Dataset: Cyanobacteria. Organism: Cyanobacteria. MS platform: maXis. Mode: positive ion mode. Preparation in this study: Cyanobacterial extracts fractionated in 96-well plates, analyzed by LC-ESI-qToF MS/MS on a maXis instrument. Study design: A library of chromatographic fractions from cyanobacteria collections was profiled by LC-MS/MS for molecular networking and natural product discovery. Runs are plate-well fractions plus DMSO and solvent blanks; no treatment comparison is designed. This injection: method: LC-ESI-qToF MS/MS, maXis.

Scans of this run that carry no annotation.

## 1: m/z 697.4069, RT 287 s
# TALL, 25-100%
359.217, 360.223
# MEDIUM, 5-25%
151.035, 177.065, 217.104, 251.110, 253.079, 265.078, 280.144, 307.090, 349.202, 357.196, 361.232, 371.182, 429.225, 491.222, 500.707, 624.255

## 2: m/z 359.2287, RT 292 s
# TALL, 25-100%
307.194, 341.211, 357.203, 357.289
# MEDIUM, 5-25%
102.056, 137.098, 140.111, 175.110, 185.152, 235.133, 237.118, 238.124, 249.049, 253.960, 275.887, 323.158, 339.192, 340.303

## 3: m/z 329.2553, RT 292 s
# TALL, 25-100%
137.058, 263.160, 277.179
# MEDIUM, 5-25%
111.046, 123.045, 125.061, 165.092, 171.116, 179.100, 195.135, 199.143, 207.142, 232.182, 250.200, 264.161, 277.950, 281.002, 327.182

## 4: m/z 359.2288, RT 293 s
# TALL, 25-100%
357.201
# MEDIUM, 5-25%
147.082, 151.030, 157.120, 193.119, 238.124, 263.195, 283.188, 290.180, 295.145, 297.177, 301.176, 307.186, 330.046, 331.146, 341.667, 343.133, 357.248

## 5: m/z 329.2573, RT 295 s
# TALL, 25-100%
137.061, 263.160, 277.180, 278.181
# MEDIUM, 5-25%
121.105, 123.041, 143.083, 158.104, 171.111, 195.068, 195.138, 224.110, 235.172, 242.118, 249.181, 264.165, 294.184, 327.153

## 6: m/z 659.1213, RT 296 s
# TALL, 25-100%
222.017, 424.094, 426.090, 623.125, 624.122, 625.122
# MEDIUM, 5-25%
183.077, 204.111, 211.053, 227.952, 332.241, 425.093, 520.990, 556.079, 579.135, 626.117, 657.361, 657.431

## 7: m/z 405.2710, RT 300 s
# TALL, 25-100%
403.240
# MEDIUM, 5-25%
136.032, 142.997, 148.078, 173.076, 261.056, 262.176, 265.098, 281.138, 289.180, 295.158, 314.790, 349.663, 371.007, 381.679, 387.244, 388.212, 402.213

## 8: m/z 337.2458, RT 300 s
# TALL, 25-100%
301.216, 319.230, 320.231, 335.217
# MEDIUM, 5-25%
97.063, 105.073, 111.042, 117.070, 123.077, 137.060, 137.093, 171.121, 194.913, 217.154, 240.896, 263.118, 277.207, 303.234

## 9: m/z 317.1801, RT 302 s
# TALL, 25-100%
105.069, 134.101, 149.089, 160.080, 171.114, 173.128, 179.084, 187.110, 205.116, 209.016, 233.152, 264.169, 281.186, 283.207, 287.251, 302.221, 306.149, 315.224

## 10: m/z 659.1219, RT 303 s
# TALL, 25-100%
222.018, 424.094, 425.098, 426.091, 623.123, 625.122
# MEDIUM, 5-25%
380.104, 382.101, 388.118, 427.097, 555.077, 579.131, 624.127, 626.121
# SHORT, 0-5%
494.137, 521.080, 580.140, 623.235

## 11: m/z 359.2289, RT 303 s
# TALL, 25-100%
173.099, 181.100, 186.102, 193.102, 219.097, 220.100, 232.931, 237.982, 253.078, 279.195, 283.133, 301.210, 302.063, 308.186, 320.048, 321.052, 339.158, 357.198

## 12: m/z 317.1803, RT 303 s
# TALL, 25-100%
109.098, 135.077, 143.083, 157.097, 169.100, 175.108, 185.127, 215.056, 215.140, 229.119, 233.148, 248.075, 277.117, 281.188, 283.210, 298.178, 315.187, 315.224

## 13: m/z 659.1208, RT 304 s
# TALL, 25-100%
424.095, 426.092, 623.124, 625.123
# MEDIUM, 5-25%
178.025, 222.018, 223.021, 380.105, 381.111, 425.096, 553.082, 579.135, 580.131, 581.133, 583.133, 624.127, 626.121, 657.341

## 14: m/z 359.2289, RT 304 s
# TALL, 25-100%
133.001, 142.068, 142.085, 179.062, 183.037, 191.132, 203.096, 219.098, 255.131, 263.108, 263.922, 278.205, 283.117, 303.060, 320.059, 321.046, 351.156, 357.200

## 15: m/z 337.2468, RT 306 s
# TALL, 25-100%
145.056, 145.101, 149.126, 221.152, 255.217, 277.219, 301.214, 319.226, 320.225, 322.264, 335.173, 335.220
# MEDIUM, 5-25%
135.077, 135.100, 155.103, 265.150, 303.232, 312.911

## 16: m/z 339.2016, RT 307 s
# TALL, 25-100%
119.085, 131.085, 141.066, 195.135, 301.216, 310.669, 319.224, 323.199, 337.236
# MEDIUM, 5-25%
121.061, 157.091, 165.087, 183.096, 203.145, 205.204, 267.091, 294.067, 320.227

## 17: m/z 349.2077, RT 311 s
# TALL, 25-100%
119.081, 142.092, 159.122, 163.112, 180.116, 186.062, 284.166, 303.234, 303.261, 308.078, 311.170, 331.262, 332.186, 333.173, 333.242, 333.828, 347.165, 347.220

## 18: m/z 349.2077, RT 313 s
# TALL, 25-100%
180.113, 331.262, 333.242, 347.214
# MEDIUM, 5-25%
109.868, 137.054, 144.094, 155.053, 161.096, 187.147, 199.052, 261.115, 286.129, 293.141, 303.266, 305.242, 329.142, 347.258

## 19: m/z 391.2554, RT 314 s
# TALL, 25-100%
373.235, 389.261
# MEDIUM, 5-25%
135.056, 136.081, 149.021, 149.058, 179.111, 279.073, 289.180, 306.176, 315.663, 341.118, 355.151, 357.135, 357.204, 374.237, 375.197, 389.225

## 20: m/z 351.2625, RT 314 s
# TALL, 25-100%
333.243, 349.197
# MEDIUM, 5-25%
137.056, 145.100, 151.073, 159.079, 173.097, 177.087, 179.110, 179.143, 180.115, 249.182, 289.160, 299.199, 305.246, 323.254, 331.261, 334.248

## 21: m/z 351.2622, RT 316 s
# TALL, 25-100%
333.240, 349.197
# MEDIUM, 5-25%
115.037, 119.085, 123.009, 191.140, 193.124, 209.076, 224.113, 249.179, 263.196, 277.201, 323.267, 331.266, 332.264, 334.248, 349.233, 349.273

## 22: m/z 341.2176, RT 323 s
# TALL, 25-100%
121.064, 124.120, 137.104, 147.108, 151.111, 161.054, 162.093, 207.142, 249.001, 261.182, 285.220, 292.123, 303.227, 321.232, 323.193, 324.236, 339.191, 339.252

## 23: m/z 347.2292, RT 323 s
# TALL, 25-100%
331.261, 345.200
# MEDIUM, 5-25%
131.084, 135.081, 151.116, 159.116, 166.030, 195.066, 199.078, 199.100, 246.120, 260.112, 263.080, 288.166, 292.017, 326.163, 332.264, 340.175

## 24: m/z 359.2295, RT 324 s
# TALL, 25-100%
247.091, 357.201

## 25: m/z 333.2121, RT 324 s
# TALL, 25-100%
317.248, 331.188
# MEDIUM, 5-25%
105.070, 107.052, 132.994, 133.102, 155.081, 187.143, 189.179, 215.176, 228.070, 233.182, 267.284, 273.216, 285.214, 289.250, 317.204, 318.245

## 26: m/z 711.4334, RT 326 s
# TALL, 25-100%
359.218, 360.223, 361.233
# MEDIUM, 5-25%
318.247, 331.229, 357.176, 358.185, 373.235, 374.236, 375.184, 376.236, 393.194, 394.204, 433.243, 554.316, 674.013, 709.383, 709.460

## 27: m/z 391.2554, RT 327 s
# TALL, 25-100%
373.232
# MEDIUM, 5-25%
115.078, 189.167, 274.144, 351.246, 357.194, 374.237, 389.226, 389.260
# SHORT, 0-5%
149.023, 168.111, 181.020, 253.066, 273.084, 293.103, 329.670, 375.240, 385.721

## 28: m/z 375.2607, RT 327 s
# TALL, 25-100%
373.233
# MEDIUM, 5-25%
95.085, 105.067, 117.072, 133.100, 135.089, 161.027, 201.127, 211.159, 255.096, 264.139, 285.219, 288.027, 299.157, 300.164, 335.160, 353.159, 359.274

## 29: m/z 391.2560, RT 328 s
# TALL, 25-100%
373.233
# MEDIUM, 5-25%
374.237, 375.237, 389.257
# SHORT, 0-5%
130.027, 149.019, 167.039, 193.988, 287.113, 302.991, 305.178, 320.130, 328.135, 373.331, 374.297, 381.274, 382.207, 389.181

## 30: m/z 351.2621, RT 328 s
# TALL, 25-100%
333.241
# MEDIUM, 5-25%
95.085, 133.065, 137.056, 143.083, 151.074, 151.112, 163.108, 167.108, 180.111, 193.124, 249.186, 250.186, 305.245, 306.251, 331.260, 334.250, 349.233

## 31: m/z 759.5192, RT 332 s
# TALL, 25-100%
373.233, 374.239, 391.245
# MEDIUM, 5-25%
209.062, 218.120, 253.120, 255.122, 285.113, 343.682, 373.149, 373.289, 392.246, 404.268, 407.689, 509.196, 554.555, 654.989, 718.351

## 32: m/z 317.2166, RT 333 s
# TALL, 25-100%
299.198
# MEDIUM, 5-25%
103.896, 120.084, 122.102, 128.065, 131.085, 159.111, 163.139, 177.126, 191.141, 205.121, 217.159, 245.153, 278.222, 295.151, 299.245, 300.201, 315.166

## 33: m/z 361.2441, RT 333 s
# TALL, 25-100%
359.219
# MEDIUM, 5-25%
131.087, 145.099, 168.077, 171.078, 293.202, 295.120, 308.795, 309.215, 318.165, 329.200, 332.197, 333.167, 333.232, 333.948, 337.193, 339.161, 343.237

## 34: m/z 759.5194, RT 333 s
# TALL, 25-100%
373.234, 391.245, 392.252
# MEDIUM, 5-25%
145.078, 239.108, 245.110, 305.175, 357.146, 374.237, 401.241, 405.270, 464.210, 471.235, 475.231, 553.066, 657.411, 666.161, 680.732

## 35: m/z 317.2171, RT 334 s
# TALL, 25-100%
299.196
# MEDIUM, 5-25%
132.094, 147.125, 157.097, 161.127, 173.091, 175.111, 188.115, 203.143, 208.082, 215.114, 247.167, 255.210, 259.089, 294.112, 300.198, 301.215, 315.164

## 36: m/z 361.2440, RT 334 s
# TALL, 25-100%
359.217
# MEDIUM, 5-25%
129.053, 135.112, 143.097, 151.006, 175.145, 197.100, 197.920, 199.966, 223.059, 231.061, 245.112, 247.126, 316.116, 317.254, 320.259, 328.240, 345.259

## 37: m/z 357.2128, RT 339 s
# TALL, 25-100%
95.087, 128.062, 139.128, 155.135, 165.125, 205.196, 222.124, 234.105, 249.183, 281.148, 285.144, 291.011, 321.265, 327.174, 339.166, 340.156, 355.189, 355.284

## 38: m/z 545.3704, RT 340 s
# TALL, 25-100%
134.094, 153.117, 203.142, 240.081, 302.106, 325.236, 349.216, 350.147, 392.159, 477.177, 483.258, 496.321, 507.513, 513.334, 516.625, 543.261, 543.323, 543.442

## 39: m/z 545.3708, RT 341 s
# TALL, 25-100%
151.111, 183.040, 219.093, 225.178, 237.121, 243.172, 282.087, 315.144, 325.674, 345.230, 345.281, 349.166, 379.195, 397.693, 423.161, 479.219, 508.002, 513.336

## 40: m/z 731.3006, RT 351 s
# TALL, 25-100%
467.261, 667.287, 668.289, 669.269, 729.278
# MEDIUM, 5-25%
137.055, 164.014, 185.235, 318.231, 331.185, 343.202, 375.208, 499.380, 552.774, 637.050, 687.285, 727.402, 729.390

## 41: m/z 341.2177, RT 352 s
# TALL, 25-100%
242.281, 323.196, 325.211
# MEDIUM, 5-25%
137.060, 145.104, 150.102, 152.116, 200.155, 205.073, 207.099, 227.088, 235.127, 247.123, 280.228, 283.110, 297.186, 309.204, 314.928

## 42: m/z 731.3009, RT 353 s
# TALL, 25-100%
667.270, 669.286, 729.278
# MEDIUM, 5-25%
205.201, 244.141, 265.085, 319.127, 373.195, 437.253, 467.261, 468.263, 485.267, 668.291, 670.280, 671.290, 685.282, 687.291, 729.423

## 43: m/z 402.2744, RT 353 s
# TALL, 25-100%
103.053, 105.067, 151.007, 161.124, 175.008, 183.118, 199.069, 227.142, 234.188, 239.160, 249.161, 250.215, 286.156, 335.178, 348.016, 359.191, 384.256, 400.212

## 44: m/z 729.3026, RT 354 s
# TALL, 25-100%
109.027, 189.017, 225.145, 251.164, 363.250, 369.100, 376.189, 417.270, 437.255, 467.261, 585.815, 649.261, 667.291, 668.281, 669.274, 670.279, 685.291, 687.298

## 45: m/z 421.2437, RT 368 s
# TALL, 25-100%
107.087, 136.021, 146.984, 158.100, 209.866, 221.073, 263.164, 264.166, 277.109, 290.129, 304.137, 309.141, 311.202, 321.139, 339.657, 341.199, 419.210, 419.242

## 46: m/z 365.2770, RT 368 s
# TALL, 25-100%
107.085, 111.118, 141.093, 152.080, 164.068, 165.101, 197.064, 208.137, 211.157, 251.120, 284.136, 301.888, 310.234, 311.234, 317.253, 334.159, 347.253, 363.186

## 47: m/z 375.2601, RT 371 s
# TALL, 25-100%
147.079, 149.092, 183.031, 191.143, 211.058, 218.052, 223.062, 248.119, 254.118, 271.123, 289.153, 302.139, 325.045, 335.194, 343.218, 359.032, 361.249, 373.229

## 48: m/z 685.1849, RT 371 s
# TALL, 25-100%
387.247, 403.119, 548.219, 605.202, 607.190, 649.185, 650.188, 651.181, 652.196
# MEDIUM, 5-25%
211.142, 357.130, 365.139, 428.252, 439.261, 474.152, 587.346, 609.180, 653.188

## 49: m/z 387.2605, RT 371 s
# TALL, 25-100%
151.071, 183.042, 224.906, 225.085, 232.943, 237.172, 276.164, 299.175, 300.899, 301.137, 304.118, 320.265, 329.405, 358.056, 359.243, 362.222, 384.904, 385.180

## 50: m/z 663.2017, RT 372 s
# TALL, 25-100%
108.094, 116.015, 121.100, 140.049, 166.043, 184.040, 197.076, 202.094, 243.078, 261.098, 360.123, 399.144, 400.153, 443.142, 463.245, 608.148, 629.206, 661.347

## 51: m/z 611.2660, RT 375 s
# TALL, 25-100%
609.250
# MEDIUM, 5-25%
133.082, 160.118, 169.096, 170.107, 187.979, 261.111, 275.150, 288.927, 346.692, 383.326, 393.240, 398.209, 456.669, 577.223, 579.220, 609.380, 609.443

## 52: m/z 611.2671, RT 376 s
# TALL, 25-100%
609.252
# MEDIUM, 5-25%
97.063, 173.094, 189.083, 226.971, 229.102, 262.119, 307.122, 317.172, 349.682, 357.112, 442.715, 489.719, 530.253, 588.583, 591.266, 608.408, 609.598

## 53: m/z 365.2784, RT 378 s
# TALL, 25-100%
152.074, 195.121, 208.094, 314.712, 329.245, 347.256
# MEDIUM, 5-25%
157.100, 176.145, 189.131, 221.211, 224.161, 239.154, 262.180, 333.170, 344.882, 348.263, 363.088, 363.207

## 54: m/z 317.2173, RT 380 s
# TALL, 25-100%
119.083, 123.089, 129.067, 129.091, 131.082, 147.115, 151.101, 159.080, 169.082, 171.123, 192.815, 203.145, 215.144, 237.065, 255.876, 299.201, 301.217, 315.193

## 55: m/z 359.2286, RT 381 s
# TALL, 25-100%
129.094, 169.103, 211.116, 235.099, 253.151, 275.113, 279.179, 281.134, 287.187, 292.167, 309.281, 311.223, 320.156, 326.224, 341.196, 349.186, 357.202, 357.301

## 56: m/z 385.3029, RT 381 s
# TALL, 25-100%
117.070, 160.965, 169.098, 173.136, 215.182, 216.041, 217.116, 256.124, 283.192, 284.220, 303.876, 324.881, 366.158, 366.188, 369.689, 370.965, 383.171, 383.227

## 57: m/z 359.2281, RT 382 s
# TALL, 25-100%
119.085, 135.050, 157.107, 186.152, 187.071, 189.160, 223.092, 235.170, 249.077, 283.230, 288.917, 315.228, 337.226, 341.203, 342.182, 348.655, 357.142, 357.209

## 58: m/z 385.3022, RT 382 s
# TALL, 25-100%
153.050, 165.087, 175.006, 179.105, 185.127, 194.083, 213.157, 214.916, 215.085, 232.109, 260.134, 312.957, 313.207, 322.389, 333.254, 339.716, 383.207, 383.314

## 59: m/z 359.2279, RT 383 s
# TALL, 25-100%
118.117, 135.119, 147.048, 158.962, 173.135, 179.060, 220.940, 242.149, 242.915, 244.129, 247.240, 281.245, 302.168, 321.882, 353.234, 357.144, 357.203, 357.239

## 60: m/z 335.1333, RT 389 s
# TALL, 25-100%
151.096, 152.076, 155.100, 161.127, 162.969, 184.126, 187.153, 190.154, 220.035, 259.124, 261.095, 286.894, 295.162, 297.182, 319.305, 322.239, 333.200, 333.229

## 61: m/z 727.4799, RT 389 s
# TALL, 25-100%
135.077, 158.964, 166.047, 212.109, 224.149, 236.101, 273.077, 299.196, 339.189, 367.217, 391.154, 619.317, 638.272, 662.831, 677.365, 703.207, 708.373, 725.383

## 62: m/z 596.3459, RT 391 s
# TALL, 25-100%
172.090, 176.076, 208.088, 214.146, 250.076, 283.228, 284.227, 315.112, 325.172, 335.125, 383.193, 402.209, 431.219, 451.260, 464.309, 477.273, 485.171, 578.344

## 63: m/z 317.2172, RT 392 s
# TALL, 25-100%
70.021, 107.964, 109.063, 125.093, 189.129, 217.148, 231.133, 232.039, 247.008, 265.906, 274.098, 275.166, 283.047, 297.165, 301.217, 313.228, 315.179, 315.221

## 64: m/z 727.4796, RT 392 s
# TALL, 25-100%
180.100, 213.109, 226.950, 237.105, 287.140, 311.251, 387.213, 405.148, 557.272, 582.817, 619.307, 621.355, 635.249, 665.257, 680.544, 688.219, 724.268, 725.416

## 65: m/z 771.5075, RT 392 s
# TALL, 25-100%
150.051, 173.131, 224.930, 236.135, 248.141, 263.173, 281.135, 296.120, 319.223, 335.124, 390.293, 461.730, 470.340, 553.201, 638.800, 668.336, 691.094, 731.367

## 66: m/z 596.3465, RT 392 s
# TALL, 25-100%
93.944, 141.066, 177.081, 196.134, 236.120, 239.086, 257.087, 262.102, 321.064, 335.120, 337.211, 363.187, 383.186, 396.206, 513.251, 533.190, 578.324, 594.304

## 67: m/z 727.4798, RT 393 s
# TALL, 25-100%
153.094, 161.099, 209.042, 218.158, 255.085, 298.126, 317.210, 423.160, 440.318, 450.217, 457.276, 569.260, 583.663, 615.914, 723.393, 723.497, 724.409, 725.419

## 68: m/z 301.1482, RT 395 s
# TALL, 25-100%
135.077, 159.119, 172.119, 176.145, 183.115, 184.142, 187.107, 188.990, 194.038, 215.076, 237.111, 254.890, 258.119, 258.247, 258.271, 265.104, 289.702, 291.160

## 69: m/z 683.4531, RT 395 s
# TALL, 25-100%
131.082, 161.064, 171.071, 235.056, 244.123, 315.200, 354.106, 375.224, 376.084, 377.139, 396.229, 458.162, 460.213, 496.361, 524.289, 570.795, 681.381, 681.828

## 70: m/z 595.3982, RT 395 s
# TALL, 25-100%
137.100, 155.066, 169.196, 222.914, 226.129, 241.162, 264.136, 275.156, 296.966, 320.257, 328.150, 357.191, 365.066, 408.481, 421.684, 472.323, 527.177, 575.403

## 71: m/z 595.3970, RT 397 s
# TALL, 25-100%
147.112, 186.086, 235.139, 243.942, 246.100, 279.096, 293.198, 313.104, 315.041, 315.199, 331.177, 361.204, 363.197, 374.168, 466.769, 469.227, 509.273, 532.786

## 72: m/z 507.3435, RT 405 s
# TALL, 25-100%
155.064, 161.064, 194.078, 201.153, 207.099, 228.058, 235.127, 243.115, 259.114, 287.149, 292.103, 317.137, 381.176, 382.199, 386.102, 401.677, 485.975, 486.181

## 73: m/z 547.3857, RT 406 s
# TALL, 25-100%
136.995, 183.027, 202.075, 213.074, 237.167, 245.135, 249.147, 267.060, 289.063, 289.151, 301.183, 353.156, 392.255, 412.188, 420.187, 434.816, 480.318, 530.360

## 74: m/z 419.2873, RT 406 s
# TALL, 25-100%
112.076, 135.946, 185.092, 199.106, 234.090, 242.149, 282.110, 289.029, 293.132, 294.137, 315.218, 318.122, 320.142, 332.071, 333.168, 401.261, 417.244, 417.339
